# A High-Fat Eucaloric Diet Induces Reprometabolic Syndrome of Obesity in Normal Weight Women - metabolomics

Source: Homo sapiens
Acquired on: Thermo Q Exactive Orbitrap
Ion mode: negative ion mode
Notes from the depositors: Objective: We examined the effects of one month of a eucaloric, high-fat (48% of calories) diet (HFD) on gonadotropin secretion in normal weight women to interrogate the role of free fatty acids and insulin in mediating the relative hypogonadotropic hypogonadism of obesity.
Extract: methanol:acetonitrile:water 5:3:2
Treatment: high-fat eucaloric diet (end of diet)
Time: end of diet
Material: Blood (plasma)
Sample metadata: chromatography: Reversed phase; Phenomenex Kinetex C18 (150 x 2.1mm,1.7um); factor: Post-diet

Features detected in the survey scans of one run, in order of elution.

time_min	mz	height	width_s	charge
0.73	214.939	1.4e4	19	-
0.73	276.932	1.3e4	3	-
0.74	74.960	5.7e4	11	-
0.74	168.910	2.5e4	27	-
0.74	116.923	2.3e4	9	-
0.74	403.960	2.0e4	7	-
0.74	134.959	1.9e4	8	-
0.74	116.920	1.4e4	12	-
0.74	76.969	2.4e5	45	-
0.74	95.979	2.1e5	45	-
0.74	96.976	1.3e5	7	-
0.74	96.983	3.2e4	44	-
0.74	122.966	1.8e4	6	-
0.74	77.968	1.4e4	41	-
0.74	84.950	1.2e4	3	-
0.75	116.924	2.0e4	5	-
0.76	213.879	1.2e4	6	-
0.76	174.986	8.9e3	4	-
0.78	195.905	1.8e5	24	1
0.78	132.922	1.2e5	19	-
0.78	196.902	3.7e4	9	-
0.78	134.895	2.3e4	2	-
0.78	294.831	1.9e4	10	-
0.78	167.107	1.8e4	8	-
0.78	186.876	1.4e4	13	-
0.78	210.901	1.2e4	20	-
0.78	173.081	9.3e3	4	-
0.78	125.054	8.8e3	2	-
0.79	192.911	6.2e4	12	-
0.79	211.097	1.6e4	6	-
0.79	161.056	1.2e4	5	-
0.79	148.060	9.2e3	3	-
0.80	461.965	1.9e4	15	-
0.80	100.998	1.3e5	3	-
0.80	196.905	2.5e4	27	-
0.80	169.080	1.0e4	5	-
0.82	174.946	1.1e5	28	-
0.82	238.870	5.2e4	45	-
0.82	237.871	4.6e4	43	-
0.82	169.908	3.0e4	42	-
0.82	239.871	2.8e4	43	-
0.82	242.873	2.7e4	44	-
0.82	184.072	1.5e4	17	-
0.82	133.922	1.5e4	12	-
0.82	279.039	1.3e4	6	-
0.82	289.068	9.7e3	4	-
0.83	168.077	1.3e5	13	-
0.83	198.074	4.6e4	6	-
0.83	226.075	3.2e4	6	-
0.83	188.971	1.5e4	26	-
0.83	187.874	1.3e4	31	-
0.83	127.977	1.2e4	13	-
0.83	132.090	1.2e4	5	-
0.83	130.956	4.7e4	25	-
0.83	136.990	3.2e4	53	-
0.83	170.079	2.4e4	6	-
0.83	161.011	2.2e4	35	-
0.83	132.953	2.0e4	25	-
0.83	147.040	1.1e4	11	-
0.83	120.029	9.3e3	8	-
0.83	212.090	9.2e3	4	-
0.84	234.872	4.3e4	45	-
0.84	208.961	2.7e4	21	-
0.84	158.978	1.9e4	21	-
0.84	145.051	1.4e4	2	-
0.84	136.969	1.3e4	9	-
0.84	138.889	1.3e4	17	-
0.84	170.905	1.2e4	6	-
0.84	172.965	1.0e4	6	-
0.84	340.796	9.5e3	4	-
0.86	131.034	1.4e4	10	-
0.86	177.006	9.8e3	9	-
0.86	180.925	9.5e3	6	-
0.86	157.011	8.9e3	5	-
0.87	230.916	2.0e4	27	-
0.88	172.993	1.9e4	15	-
0.88	124.003	9.9e3	3	-
0.89	145.051	1.5e4	3	-
0.90	236.870	2.5e4	43	-
0.90	212.002	9.9e4	9	1
0.91	172.965	9.3e3	7	-
0.94	163.839	1.3e4	13	-
0.94	174.055	2.6e4	7	-
0.94	176.894	9.0e3	6	-
0.96	116.923	3.3e4	12	-
0.96	130.065	1.0e4	5	-
0.96	234.933	9.5e3	11	-
0.97	116.924	3.0e4	13	-
0.97	115.002	1.5e4	4	-
0.97	198.052	1.2e4	33	-
0.97	80.000	1.1e4	4	-
0.97	145.086	1.0e4	10	-
0.97	150.001	9.7e3	17	-
0.97	125.023	9.1e3	7	-
0.97	182.988	9.0e3	3	-
0.97	210.931	2.1e4	34	-
0.97	111.044	9.9e3	28	-
0.97	161.099	9.1e3	5	-
0.98	153.018	3.5e4	6	-
0.99	202.051	1.2e4	2	-
1.00	171.019	1.0e4	4	-
1.01	153.030	3.4e4	39	-
1.01	159.102	1.3e4	13	-
1.01	129.018	1.3e4	32	-
1.01	196.072	1.1e4	5	-
1.02	189.077	1.6e4	27	-
1.02	186.051	1.4e4	29	-
1.02	222.955	1.3e4	33	-
1.02	165.836	1.2e4	13	-
1.02	96.027	1.0e4	10	-
1.02	221.067	1.0e4	5	-
1.02	207.105	9.0e3	7	-
1.03	127.014	5.2e4	37	-
1.03	114.030	2.6e4	40	-
1.03	206.944	2.5e4	28	-
1.03	115.002	1.6e4	4	-
1.03	205.073	1.5e4	32	-
1.03	125.054	1.3e4	24	-
1.03	173.046	1.2e4	29	-
1.03	144.056	1.0e4	26	-
1.03	141.988	1.0e4	5	-
1.04	220.960	3.6e4	41	-
1.04	203.001	3.2e4	5	-
1.04	99.027	2.7e4	42	-
1.04	191.057	2.4e4	24	-
1.04	177.967	2.4e4	43	-
1.04	194.057	2.2e4	35	-
1.04	149.035	2.1e4	37	-
1.04	121.051	1.9e4	45	-
1.04	93.027	1.9e4	40	-
1.04	131.035	1.8e4	9	-
1.04	157.005	1.8e4	37	-
1.04	157.024	1.5e4	36	-
1.04	153.041	1.4e4	30	-
1.04	138.018	1.3e4	37	-
1.04	173.081	1.3e4	4	-
1.04	85.998	1.3e4	33	-
1.04	168.988	1.3e4	7	-
1.04	207.052	1.2e4	29	-
1.04	171.066	1.1e4	24	-
1.04	183.040	1.1e4	20	-
1.04	147.040	1.0e4	15	-
1.04	128.979	9.5e3	5	-
1.04	223.083	9.4e3	2	-
1.04	180.925	9.2e3	4	-
1.04	190.954	9.1e3	7	-
1.05	166.957	1.3e4	3	-
1.06	104.952	9.5e3	16	-
1.07	292.946	9.3e3	10	-
1.08	99.990	2.1e4	27	-
1.08	345.002	1.3e4	4	-
1.08	135.066	9.4e3	5	-
1.09	160.051	2.1e4	36	-
1.09	131.035	2.1e4	4	-
1.09	132.019	1.4e4	28	-
1.10	221.068	1.1e4	20	-
1.10	180.077	9.4e3	17	-
1.10	127.997	9.2e3	4	-
1.10	92.024	3.8e5	42	-
1.10	93.008	5.7e4	41	-
1.10	208.934	4.8e4	36	-
1.10	104.024	3.8e4	34	-
1.10	137.046	3.1e4	37	-
1.10	145.051	3.0e4	22	-
1.10	156.040	3.0e4	36	-
1.10	128.045	2.9e4	44	-
1.10	107.035	2.8e4	40	-
1.10	69.016	2.7e4	54	-
1.10	159.040	2.4e4	38	-
1.10	180.041	2.1e4	44	-
1.10	207.942	2.1e4	40	-
1.10	147.044	2.1e4	13	-
1.10	171.040	2.0e4	38	-
1.10	113.071	1.9e4	21	-
1.10	196.885	1.5e4	40	-
1.10	147.030	1.5e4	27	-
1.10	147.067	1.4e4	36	-
1.10	123.038	1.4e4	32	-
1.10	177.077	1.3e4	26	-
1.10	196.910	1.1e4	5	-
1.10	128.070	1.1e4	16	-
1.10	162.934	1.1e4	32	-
1.10	127.977	1.0e4	3	-
1.10	208.072	1.0e4	7	-
1.10	197.067	9.7e3	10	-
1.10	128.003	9.4e3	16	-
1.10	207.105	9.1e3	7	-
1.11	94.003	2.4e4	41	-
1.11	167.045	1.7e4	33	-
1.11	176.046	1.1e4	7	-
1.11	112.022	1.0e4	32	-
1.13	142.014	1.1e4	20	-
1.14	165.074	1.0e5	13	-
1.14	232.059	3.0e4	12	-
1.14	136.014	1.9e4	38	-
1.14	260.060	1.8e4	12	-
1.14	217.854	1.1e4	19	-
1.15	131.034	1.4e4	14	-
1.15	187.062	1.3e4	27	-
1.15	181.072	9.8e3	16	-
1.17	66.008	2.7e4	44	-
1.17	92.964	1.7e4	31	-
1.17	134.896	1.6e4	7	-
1.17	293.892	1.6e4	34	-
1.17	157.051	1.5e4	37	-
1.17	173.995	1.4e4	4	-
1.17	214.072	1.3e4	13	-
1.17	158.126	9.2e3	4	-
1.19	90.008	2.3e4	23	-
1.19	158.056	1.2e4	38	-
1.19	85.011	1.0e4	6	-
1.19	218.963	1.1e5	43	-
1.19	88.003	8.5e4	40	-
1.19	257.925	3.9e4	40	-
1.19	310.902	2.9e4	32	-
1.19	204.063	2.3e4	9	-
1.19	167.057	1.7e4	38	-
1.19	137.054	1.7e4	32	-
1.19	172.949	1.4e4	18	-
1.19	242.911	1.2e4	32	-
1.19	176.046	1.2e4	10	-
1.19	278.930	9.6e3	5	-
1.19	282.042	9.3e3	6	-
1.20	117.029	3.7e4	38	-
1.20	200.952	1.1e4	3	-
1.20	113.988	1.0e4	4	-
1.20	165.030	9.4e3	21	-
1.20	151.025	8.9e3	17	-
1.21	136.936	1.6e4	38	-
1.21	288.899	1.2e4	39	-
1.21	137.023	1.1e4	16	-
1.21	199.919	1.1e4	31	-
1.21	276.879	9.1e3	23	-
1.22	155.946	2.7e4	38	-
1.22	116.933	2.4e4	20	-
1.22	145.024	1.7e4	30	-
1.22	210.900	9.4e3	13	-
1.22	275.881	1.8e4	29	-
1.22	273.883	1.6e4	28	-
1.22	121.003	1.4e4	34	-
1.22	193.926	1.3e4	32	-
1.22	124.003	1.2e4	22	-
1.22	160.024	1.0e4	6	-
1.22	203.057	8.8e3	6	-
1.23	162.030	1.7e4	38	-
1.23	271.941	1.3e4	38	-
1.23	161.913	1.1e4	20	-
1.25	86.006	9.4e3	2	-
1.25	234.920	2.5e4	33	-
1.25	143.034	9.2e3	6	-
1.26	96.959	3.7e5	12	-
1.26	187.006	3.5e5	15	1
1.26	114.933	2.5e5	51	-
1.26	154.946	2.4e5	40	-
1.26	173.957	1.9e5	39	1
1.26	118.926	1.5e5	41	-
1.26	141.029	7.4e4	39	-
1.26	243.909	5.4e4	37	-
1.26	139.014	3.0e4	38	-
1.26	160.938	2.5e4	40	-
1.26	149.936	1.8e4	8	-
1.26	207.077	1.5e4	13	-
1.26	177.041	1.5e4	35	-
1.26	211.919	1.4e4	40	-
1.26	292.892	1.4e4	31	-
1.26	93.000	1.4e4	34	-
1.26	172.965	1.3e4	20	-
1.26	290.894	1.2e4	29	-
1.26	171.066	1.0e4	12	-
1.26	207.105	9.7e3	8	-
1.26	192.077	9.0e3	10	-
1.27	240.871	6.3e4	45	-
1.27	130.013	2.5e4	38	-
1.27	163.952	2.3e4	40	-
1.27	274.883	2.1e4	36	-
1.27	156.943	1.8e4	39	-
1.27	146.922	1.4e4	31	-
1.27	128.003	9.6e3	5	-
1.27	127.996	9.3e3	4	-
1.27	96.027	9.2e3	14	-
1.27	159.102	9.0e3	6	-
1.28	215.914	1.5e4	37	-
1.28	232.979	6.9e4	39	-
1.28	124.014	3.1e4	40	-
1.28	98.965	1.0e4	9	-
1.28	180.077	9.6e3	5	-
1.31	174.954	1.7e5	39	-
1.31	90.018	9.4e4	39	-
1.31	232.925	8.0e4	38	-
1.31	116.923	3.9e4	26	-
1.31	118.931	3.9e4	49	-
1.31	110.974	2.7e4	32	-
1.31	106.013	2.4e4	32	-
1.31	154.025	2.1e4	35	-
1.31	149.060	2.0e4	13	-
1.31	115.002	1.9e4	10	-
1.31	140.034	1.8e4	45	-
1.31	144.040	1.7e4	36	-
1.31	247.886	1.3e4	30	-
1.31	159.067	1.3e4	30	-
1.31	89.013	1.3e4	34	-
1.31	198.901	1.2e4	21	-
1.31	145.032	1.1e4	36	-
1.31	196.072	1.1e4	20	-
1.31	176.949	1.1e4	12	-
1.31	141.988	1.1e4	19	-
1.31	185.118	1.1e4	30	-
1.31	145.086	1.0e4	16	-
1.31	177.006	8.9e3	2	-
1.32	150.001	1.1e4	20	-
1.33	196.910	9.4e3	8	-
1.34	86.006	1.0e4	7	-
1.34	118.926	1.3e5	6	-
1.34	158.938	3.2e4	37	-
1.34	197.903	2.8e4	41	-
1.34	142.025	2.5e4	39	-
1.34	123.030	1.4e4	37	-
1.34	176.046	1.2e4	4	-
1.34	134.896	1.1e4	7	-
1.34	200.952	1.0e4	4	-
1.35	112.003	5.1e4	37	-
1.35	235.953	9.9e3	5	-
1.35	181.072	9.5e3	5	-
1.38	350.861	1.0e4	12	-
1.38	96.976	1.3e5	36	-
1.38	272.884	6.7e4	29	-
1.38	115.002	1.7e4	3	-
1.38	176.046	1.2e4	5	-
1.39	194.939	1.8e5	4	-
1.39	100.003	1.1e5	37	-
1.39	156.920	7.9e4	3	-
1.39	115.014	6.6e4	37	-
1.39	178.962	6.4e4	3	-
1.39	138.909	5.3e4	3	-
1.39	141.985	4.7e4	42	-
1.39	97.003	4.4e4	41	-
1.39	118.941	4.1e4	5	-
1.39	122.974	3.8e4	46	-
1.39	144.922	3.5e4	25	-
1.39	142.982	3.3e4	3	-
1.39	116.924	3.0e4	13	-
1.39	116.961	2.8e4	5	-
1.39	156.004	2.8e4	54	-
1.39	254.907	2.8e4	3	-
1.39	314.928	2.5e4	2	-
1.39	195.939	2.3e4	3	-
1.39	104.017	1.9e4	17	-
1.39	87.027	1.7e4	33	-
1.39	236.912	1.7e4	3	-
1.39	214.939	1.5e4	2	-
1.39	200.910	1.4e4	4	-
1.39	133.922	1.4e4	13	-
1.39	166.025	1.4e4	33	-
1.39	108.027	1.4e4	35	-
1.39	233.924	1.3e4	36	-
1.39	199.170	1.2e4	28	-
1.39	234.898	1.2e4	2	-
1.39	169.025	1.2e4	31	-
1.39	219.077	1.2e4	7	-
1.39	142.989	1.2e4	32	-
1.39	122.032	1.1e4	17	-
1.39	105.029	1.1e4	14	-
1.40	162.959	2.6e5	3	-
1.40	100.984	1.9e5	4	-
1.40	156.954	1.8e5	3	-
1.40	240.945	1.7e5	4	-
1.40	254.961	7.5e4	4	-
1.40	152.938	7.5e4	3	-
1.40	200.944	7.0e4	3	-
1.40	198.965	6.6e4	3	-
1.40	122.966	5.4e4	3	-
1.40	178.902	4.8e4	3	-
1.40	166.957	4.6e4	3	-
1.40	174.920	3.7e4	3	-
1.40	74.960	3.5e4	4	-
1.40	234.932	3.4e4	3	-
1.40	300.912	3.1e4	5	-
1.40	154.935	3.1e4	3	-
1.40	136.969	2.3e4	3	-
1.40	246.898	2.1e4	2	-
1.40	164.977	2.0e4	3	-
1.40	276.943	1.9e4	3	-
1.40	322.895	1.7e4	3	-
1.40	242.942	1.5e4	3	-
1.40	196.936	1.4e4	2	-
1.40	146.965	1.4e4	2	-
1.40	241.945	1.4e4	4	-
1.40	220.913	1.3e4	2	-
1.40	125.023	9.6e3	15	-
1.40	111.044	9.5e3	3	-
1.41	184.949	2.6e5	3	-
1.41	176.983	2.3e5	8	-
1.41	228.932	1.5e5	3	-
1.41	188.939	1.2e5	3	-
1.41	204.970	9.3e4	3	-
1.41	163.967	5.7e4	5	-
1.41	180.925	5.3e4	3	-
1.41	262.928	4.9e4	3	-
1.41	294.904	4.4e4	2	-
1.41	222.927	4.2e4	3	-
